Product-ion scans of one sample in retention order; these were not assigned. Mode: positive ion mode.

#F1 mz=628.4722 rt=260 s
177.0910 24
266.9915 4
355.0664 9
355.2127 8
369.3510 11
371.1013 10
383.3330 3
415.2311 3
439.3430 7
467.3620 6
467.3810 5
569.3545 28
611.4304 10
628.4722 100

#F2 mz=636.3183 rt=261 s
117.0081 1
563.2443 2
589.2803 12
619.2921 100
636.3228 10

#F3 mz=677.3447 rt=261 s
59.0644 11
368.3347 6
677.3439 100

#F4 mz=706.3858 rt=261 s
88.1126 50
88.1256 16
184.0750 23
367.3250 32
369.3529 38
370.3472 11
391.2880 11
453.3636 12
533.4397 13
644.3951 100
671.4744 73
688.4880 74
689.4771 74

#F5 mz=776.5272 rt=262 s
184.0731 17
185.0761 5
186.0777 2
756.5518 2
757.5500 3
758.5560 100

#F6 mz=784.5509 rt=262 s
184.0721 18
367.3369 6
369.3491 4
370.3599 1
383.3224 5
455.3433 2
482.3246 2
671.4839 3
722.3212 2
748.5007 2
756.5405 1
766.5370 57
767.4919 1
784.5519 100

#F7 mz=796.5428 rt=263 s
184.0723 4
613.4750 16
737.4679 24
778.5293 13
793.9916 1
796.5396 100

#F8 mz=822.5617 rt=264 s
184.0727 23
639.4909 2
763.4774 2
804.5475 100
822.5575 90

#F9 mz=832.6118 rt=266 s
184.0726 22
756.5492 100
772.5477 2
773.4366 1
773.4741 1
773.5082 1
774.5590 74
782.5657 8
787.5013 1
800.5746 7
814.5686 17
815.5452 2

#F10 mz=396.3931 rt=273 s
59.0634 100
101.0590 3
119.0704 2
149.0237 25
149.1320 2
261.1516 5
321.3149 2
337.2636 1
338.3405 20
378.3756 2
379.2127 14
396.3910 51

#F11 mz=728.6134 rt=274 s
71.0872 1
113.1339 4
149.0239 32
167.0349 10
261.1478 5
279.1582 11
391.2843 100
728.6117 3

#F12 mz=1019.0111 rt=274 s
343.3470 4
344.3499 100
680.6856 2
681.6818 76
1019.0120 14

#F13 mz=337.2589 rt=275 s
209.1386 7
279.1046 31
296.0663 4
303.3018 8
320.2346 4
337.2575 100

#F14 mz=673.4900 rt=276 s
184.0741 100
305.0923 8
335.2238 7
336.1353 4
336.2518 2
336.3213 20
338.3448 6
369.3545 6
370.3506 13
371.3626 4
468.3809 9
656.4827 1

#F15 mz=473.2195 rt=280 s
147.0204 9
147.1157 4
165.0308 3
229.0024 4
249.0663 4
305.0326 5
305.1268 10
335.1773 3
361.0963 12
361.1940 27
413.2622 3
417.1582 100
417.2508 14
473.2226 35

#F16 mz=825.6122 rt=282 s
184.0734 22
185.0765 2
807.5668 100

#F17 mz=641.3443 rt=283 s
224.0553 1
280.1174 2
336.1797 2
337.1842 2
455.1270 3
456.1299 3
510.1864 2
511.1898 10
512.1929 15
567.2474 5
568.2540 14
623.3130 5
624.3177 100
641.3419 17

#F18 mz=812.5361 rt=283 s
184.0738 13
589.4864 1
621.2961 1
661.5022 2
759.5919 1
776.5573 1
777.4858 1
777.5153 1
777.5776 2
777.6058 1
794.5662 28
812.5384 100

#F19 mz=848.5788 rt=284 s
184.0727 20
228.1928 3
621.3050 5
789.4882 1
830.5640 87
845.8763 1
848.5767 100

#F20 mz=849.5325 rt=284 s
163.1106 5
184.0732 20
185.0773 3
219.1741 32
322.1029 3
410.1703 9
466.2348 9
484.2021 3
534.1868 14
590.2496 10
618.3130 5
646.3138 14
814.4988 10
831.5676 100

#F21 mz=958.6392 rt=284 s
335.1768 2
338.3399 2
509.1811 8
565.2460 10
621.3067 100
958.6367 48

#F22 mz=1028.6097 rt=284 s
335.1772 1
391.2822 2
509.1824 4
565.2437 8
621.3070 100
638.3322 35
1028.6086 12

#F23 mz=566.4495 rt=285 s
104.1074 6
184.0733 4
223.0509 11
224.0547 6
272.2084 3
279.1139 6
280.1167 5
336.1788 4
398.0597 3
453.1218 7
454.1230 14
509.1844 12
510.1848 68
566.4504 100

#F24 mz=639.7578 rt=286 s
223.0514 9
272.2090 8
279.1146 9
280.1178 8
335.1769 10
336.1805 12
453.1216 11
454.1253 16
509.1830 25
510.1858 43
565.2450 11
566.2473 48
622.3083 100
623.3322 11

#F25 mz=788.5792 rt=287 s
184.0729 20
621.3076 3
719.2822 1
770.5634 100
788.5743 60

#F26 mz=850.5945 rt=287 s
184.0726 21
219.1740 2
230.2469 3
832.5769 100
850.5868 96

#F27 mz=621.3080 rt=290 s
215.1429 3
223.0521 10
241.0622 1
271.2056 8
279.1145 11
297.1257 2
335.1765 11
397.0579 4
433.1522 5
453.1208 17
509.1829 52
565.2453 34
619.3108 1
621.3062 100

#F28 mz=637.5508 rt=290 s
213.1663 1
215.1410 2
223.0515 7
271.2082 6
279.1171 8
297.1191 2
335.1748 9
397.0551 4
453.1234 17
509.1822 48
565.2456 24
581.2411 2
620.2979 7
621.3065 100

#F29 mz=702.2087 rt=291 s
223.0621 13
267.0023 8
281.0531 13
297.0798 5
299.0631 6
341.0153 18
355.0674 50
371.1000 49
429.0867 35
445.1144 31
643.2914 10
644.2908 42
667.1677 16
702.2082 100

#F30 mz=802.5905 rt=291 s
184.0730 16
369.3497 5
784.5789 100
802.5854 32

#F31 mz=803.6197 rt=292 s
184.0732 16
185.0768 2
369.3482 2
370.3535 3
784.5789 1
785.5829 100

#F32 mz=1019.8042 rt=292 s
369.3507 100
370.3523 61
399.2288 6
399.3045 4
501.3958 14
502.3990 11
518.4131 13
519.4147 17
621.3131 7
622.3220 6
735.4764 15
1001.6036 4
1001.6702 8
1019.7963 33

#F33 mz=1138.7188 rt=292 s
509.1815 3
565.2432 5
621.3066 100
638.3317 50
1138.7109 20

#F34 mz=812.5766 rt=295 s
184.0733 20
794.5656 100
812.5734 73

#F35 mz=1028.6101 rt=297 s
149.0236 4
167.0342 1
261.1495 1
279.1590 2
391.2839 33
408.3089 1
509.1839 3
565.2446 8
621.3086 100
638.3341 33
1028.6123 30

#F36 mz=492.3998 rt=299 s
74.0989 2
88.1151 2
100.1115 2
102.1291 100
251.0474 11
269.1567 2
307.1093 21
363.1701 45
415.3190 2
419.2332 34
475.2956 63
490.7526 2
490.8401 2
492.4010 66

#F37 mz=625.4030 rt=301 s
105.0729 33
369.3480 40
370.3510 11
383.3293 49
384.3348 100
413.2652 12
519.3625 13
565.3527 10
565.4114 17
572.4606 14
572.5095 10
590.4774 29
608.4321 90
608.4711 21

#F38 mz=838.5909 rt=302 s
184.0737 23
376.3565 2
485.3665 3
493.3415 1
655.4722 2
778.4601 2
779.4846 6
779.5194 2
785.5568 2
803.5932 4
820.5805 100
821.5577 2
835.8717 1

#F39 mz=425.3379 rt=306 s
57.0733 7
88.1112 7
149.0934 6
172.9798 4
190.9953 3
205.1551 12
239.1527 5
240.1525 9
257.1175 34
260.9575 4
313.1790 87
369.2376 100
397.3206 5
407.3404 4

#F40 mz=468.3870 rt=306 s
89.0586 11
133.0848 6
149.0215 4
283.1774 49
408.3470 3
408.3593 14
426.3761 14
427.3398 4
433.3961 7
451.3558 32
451.4156 11
468.3858 100

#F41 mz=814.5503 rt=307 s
184.0735 24
186.0776 2
369.3509 2
369.3720 2
646.4034 3
660.4180 2
761.5403 3
778.5750 2
779.5260 3
782.5432 3
785.5918 6
795.5807 4
796.5754 100
803.5680 3

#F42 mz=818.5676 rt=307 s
163.1114 12
184.0742 16
219.1747 35
220.1764 20
364.1870 11
470.2272 14
527.2946 20
633.3260 21
688.3924 19
689.3925 100
744.4498 10
745.4556 55
800.5796 10
801.5165 36

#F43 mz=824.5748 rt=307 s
184.0731 9
641.5065 12
765.5007 19
806.5647 34
821.9156 1
824.5740 100

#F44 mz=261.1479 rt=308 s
54.9870 6
71.9566 7
98.9770 100
99.9819 23
116.9871 6
131.0855 13
140.0057 10
141.0053 26
141.0372 17
158.9997 13
159.0290 33
177.0004 12
200.0648 16
201.0272 4

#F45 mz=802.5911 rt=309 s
184.0733 19
784.5789 100
802.5877 37

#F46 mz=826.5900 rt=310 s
184.0735 18
767.5023 1
808.5811 100
826.5893 62

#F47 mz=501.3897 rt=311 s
59.0629 3
111.0914 8
367.3294 13
385.3372 3
483.3478 13
483.3794 4
484.3086 5
501.3848 100

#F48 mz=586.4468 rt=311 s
161.1345 3
173.1340 4
177.1299 3
213.1684 4
241.1900 3
255.2078 5
313.1812 8
367.3324 100
369.3453 9
385.3453 44
551.4090 35
551.4676 4
569.4144 16
586.4470 76

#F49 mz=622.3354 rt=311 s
281.1423 4
381.0602 4
383.3309 6
384.3343 8
437.1240 11
493.1858 25
510.1849 8
510.2021 4
549.2347 5
549.2587 11
566.2514 7
587.4848 4
605.3083 100
605.3961 4

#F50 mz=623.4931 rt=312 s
184.0724 5
255.0979 10
293.2090 11
293.2288 5
313.2670 5
370.3489 9
400.3266 5
438.1373 17
494.1861 15
550.2502 23
550.2720 11
588.4617 10
605.4772 21
606.3137 100

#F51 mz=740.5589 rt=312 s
184.0723 45
350.3394 75
411.3048 45
411.3199 32
449.2900 51
451.3587 21
581.4011 89
589.4772 76
605.4543 20
605.4730 38
687.4984 47
705.5294 100
722.5073 48
723.5316 26

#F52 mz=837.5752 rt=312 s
184.0729 35
413.2696 12
507.3650 4
546.3480 4
777.5322 5
784.5649 9
789.5023 5
802.5670 5
805.5385 4
808.5873 16
819.5975 100
819.6249 23
825.5839 5
826.5849 8

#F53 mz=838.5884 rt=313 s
184.0734 36
493.3985 3
655.4796 4
779.4588 6
779.4706 6
782.4088 13
785.5972 11
803.5589 6
808.5636 6
810.5754 5
820.5848 100
820.6291 15
821.6186 3
829.5505 4

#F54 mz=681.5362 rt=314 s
59.0638 10
161.1279 1
369.3527 8
370.3862 3
383.3225 1
498.4751 4
621.3065 15
639.3192 9
664.4268 4
664.4597 13
681.5326 100

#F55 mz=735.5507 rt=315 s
161.1302 3
184.0764 3
213.1511 3
233.2276 2
243.2110 3
257.2238 3
349.1984 2
367.2148 13
369.3511 48
371.3578 2
383.3291 3
384.3414 4
717.5393 11
735.5519 100

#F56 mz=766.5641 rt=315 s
293.2044 4
367.3311 9
369.3489 10
383.3313 33
437.3276 4
475.3035 4
607.4005 4
713.5236 7
731.5286 13
731.5618 4
748.4924 4
748.5198 7
749.5336 14
766.5611 100

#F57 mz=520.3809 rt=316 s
152.0374 15
159.1189 8
184.0724 9
217.1950 7
229.1977 6
259.2365 7
351.2896 7
369.2812 6
369.3510 100
386.3415 6
387.3675 7
503.2927 16
503.3528 8
503.3988 9

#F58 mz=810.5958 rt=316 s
183.9948 1
184.0728 24
185.0748 1
537.3325 1
605.4788 1
751.5387 1
775.5624 1
790.0176 1
792.5144 1
792.5833 54
793.5762 1
807.9522 1
807.9774 1
810.5928 100

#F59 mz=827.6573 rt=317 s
184.0734 19
185.0763 3
809.5841 100

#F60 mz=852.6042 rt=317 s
184.0731 20
575.5012 13
834.5941 100
835.5309 2
852.6039 78

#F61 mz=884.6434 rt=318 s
184.0728 14
599.4959 3
789.5674 1
808.5793 100
808.6574 1
822.5228 1
824.5310 3
824.5817 3
826.5909 67
831.5717 2
848.6071 1
866.6614 2
884.6354 82

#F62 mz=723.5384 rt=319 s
500.4807 1
540.4714 21
664.4630 28
721.2134 1
723.5360 100

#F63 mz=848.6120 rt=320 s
219.1742 3
665.5049 65
789.4979 100
830.5860 3

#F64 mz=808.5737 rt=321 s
184.0732 11
369.3506 1
649.4249 1
723.5436 1
749.5060 1
755.5566 1
773.5547 1
790.5689 14
791.5498 1
808.5795 100

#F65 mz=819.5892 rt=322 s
217.1584 19
219.1736 100
220.1772 75
221.1800 17
347.1793 23
564.3428 20
565.3444 60
566.3469 86
633.3372 16
634.3395 26
689.3983 20
690.4002 51
746.4616 34
784.5143 73

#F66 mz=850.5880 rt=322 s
184.0729 17
667.5189 2
791.5090 5
832.5817 80
850.5898 100

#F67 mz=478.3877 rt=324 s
88.0787 2
88.1136 100
355.2254 2
365.3217 4
371.0961 2
373.2356 2
383.3285 6
433.3513 1
443.3803 11
460.4237 1
478.3855 59

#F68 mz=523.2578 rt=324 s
107.0522 4
107.0647 1
117.0671 1
131.0482 3
131.0847 7
132.1375 5
139.0387 2
159.0187 6
159.0805 40
215.0811 18
253.1214 6
366.7839 3
523.2574 100

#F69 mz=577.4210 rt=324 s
208.0600 3
370.3550 1
383.2963 2
383.3293 100
385.2432 2
431.3469 4
559.4979 8
560.4330 4
577.4172 55

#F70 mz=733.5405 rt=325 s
184.0737 8
365.1956 6
366.3680 5
367.3338 7
367.3728 11
369.3460 20
383.3248 21
589.4750 4
673.3509 5
673.4131 4
677.2695 3
697.5040 4
715.5215 14
733.5380 100

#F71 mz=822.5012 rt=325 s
184.0741 7
275.1949 1
431.3572 1
432.3555 8
586.3419 1
604.3524 1
639.4918 7
763.4831 15
787.5269 2
787.5970 8
800.5725 2
804.5672 4
805.5768 2
822.5020 100

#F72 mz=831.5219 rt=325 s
184.0721 12
219.1742 17
350.1656 8
378.1656 4
431.3680 4
568.3295 15
645.4447 5
660.3851 6
702.3560 5
758.4359 5
786.4930 100
796.5093 4
813.5797 11
813.6113 52

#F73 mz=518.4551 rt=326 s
88.1133 35
159.1133 1
167.0710 2
173.1339 1
185.1284 1
213.1630 1
227.1699 1
367.3325 20
385.3451 12
421.3526 1
431.3468 17
483.3825 4
501.3733 1
518.4530 100

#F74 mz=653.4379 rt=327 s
105.0690 1
117.0747 1
119.0861 15
133.0629 1
317.2041 1
367.3340 1
369.3477 4
370.3535 1
541.2988 1
556.4355 1
593.3703 1
653.4335 100

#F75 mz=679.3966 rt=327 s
59.0647 58
59.0762 9
184.0755 12
340.3600 78
370.3535 11
619.4330 71
621.3470 100
625.5688 14
661.4988 22

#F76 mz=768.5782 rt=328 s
347.1852 3
365.1914 6
367.3325 8
369.3482 59
383.3267 21
384.3338 3
439.3409 4
477.3116 5
589.4756 4
715.5299 7
733.5415 19
750.5485 3
751.5398 9
768.5759 100

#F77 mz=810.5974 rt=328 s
184.0722 20
185.0743 1
369.3474 1
519.3312 1
589.4752 1
751.4904 1
757.5642 1
775.5566 2
775.6129 1
792.5855 61
808.0208 1
810.5928 100

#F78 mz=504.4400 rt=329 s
71.0858 1
74.0954 2
117.0373 6
149.0238 3
167.0679 1
371.2373 3
375.3247 1
407.3326 11
413.2362 3
424.3533 4
431.3539 14
469.3648 40
487.3769 4
504.4344 100

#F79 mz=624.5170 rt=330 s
241.1920 11
259.2115 24
261.2260 10
313.2624 13
333.2361 11
335.2585 8
369.3511 16
564.4250 17
571.4783 51
589.4783 100
589.5494 10
606.4866 13
607.4706 9
624.5132 12

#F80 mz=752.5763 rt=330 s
293.2099 16
367.3345 35
369.3480 18
383.3300 100
384.3329 21
425.3250 12
479.3007 15
605.4753 39
699.5087 11
699.5328 11
717.5229 21
717.5529 23
734.5509 18
735.5447 28

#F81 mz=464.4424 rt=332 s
85.1024 2
141.1644 2
149.0229 4
163.1134 3
165.0915 14
177.0911 2
191.1046 2
205.1242 3
219.1372 2
264.2679 2
289.1801 2
429.3711 100
447.3461 16
464.4413 3

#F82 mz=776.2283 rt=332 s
184.0730 3
223.0612 5
266.9950 3
281.0517 12
297.0822 5
341.0146 10
355.0678 36
371.0994 40
429.0880 18
445.1165 21
503.1051 12
519.1348 7
741.1895 14
776.2265 100

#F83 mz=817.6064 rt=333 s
184.0732 20
217.1593 8
219.1744 26
370.3532 7
470.2151 6
564.3315 10
632.3382 8
688.3861 15
730.5339 38
744.4579 8
782.4960 6
799.5977 100
800.5223 13
808.5590 8

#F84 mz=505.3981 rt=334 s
59.0632 46
368.3387 3
386.3441 3
470.3725 23
505.3973 100

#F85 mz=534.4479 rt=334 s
88.0798 5
88.1129 100
163.1518 3
291.1526 8
363.1833 11
371.3637 2
439.1391 4
474.2742 3
475.3029 10
516.4187 3
516.4924 8
517.4327 3
517.4648 3
517.4985 19

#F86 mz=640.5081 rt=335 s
88.1160 10
367.2547 12
367.3326 30
369.3474 32
383.3309 25
511.1936 9
567.2300 8
580.4370 10
587.4847 22
605.4810 100
622.4639 10
623.3069 85
623.4866 42
640.5023 80

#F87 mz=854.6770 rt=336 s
149.0220 5
167.0362 3
184.0729 19
279.1609 4
307.1879 3
391.2823 45
429.3683 8
447.3445 18
464.3782 2
577.5081 5
819.5666 2
835.5810 2
836.6082 100
837.5969 6

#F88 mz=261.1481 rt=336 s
98.9759 100
99.9789 47
116.9856 17
140.0037 18
141.0052 15
141.0362 11
147.1116 15
159.0038 50
159.0204 12
159.9994 39
177.0068 20
201.0300 9
201.0632 26
220.0204 23

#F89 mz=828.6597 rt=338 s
184.0729 18
185.0766 4
186.0776 1
808.5814 1
809.5804 1
810.5870 100

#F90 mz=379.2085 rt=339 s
149.0242 35
154.9384 13
159.0960 5
172.9468 8
196.9457 3
214.9528 100
232.9619 25
256.9642 29
258.9423 3
258.9577 21
275.0078 13
318.9552 4
362.3380 4

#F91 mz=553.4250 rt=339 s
167.0779 14
313.1819 20
327.0758 7
329.0813 22
369.3505 30
383.1398 12
384.1473 24
385.1469 28
440.2036 54
441.2116 70
496.2792 9
497.2643 42
536.4297 19
553.4294 100

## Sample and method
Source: Rattus norvegicus
Study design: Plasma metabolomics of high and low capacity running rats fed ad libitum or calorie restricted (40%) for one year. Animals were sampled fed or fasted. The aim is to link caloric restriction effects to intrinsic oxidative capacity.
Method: reversed phase LC-QTOF
Material: plasma
Genotype: high capacity runner
Feeding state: Fed
Time: 52 weeks of diet
Treatment: ad libitum feeding
Project: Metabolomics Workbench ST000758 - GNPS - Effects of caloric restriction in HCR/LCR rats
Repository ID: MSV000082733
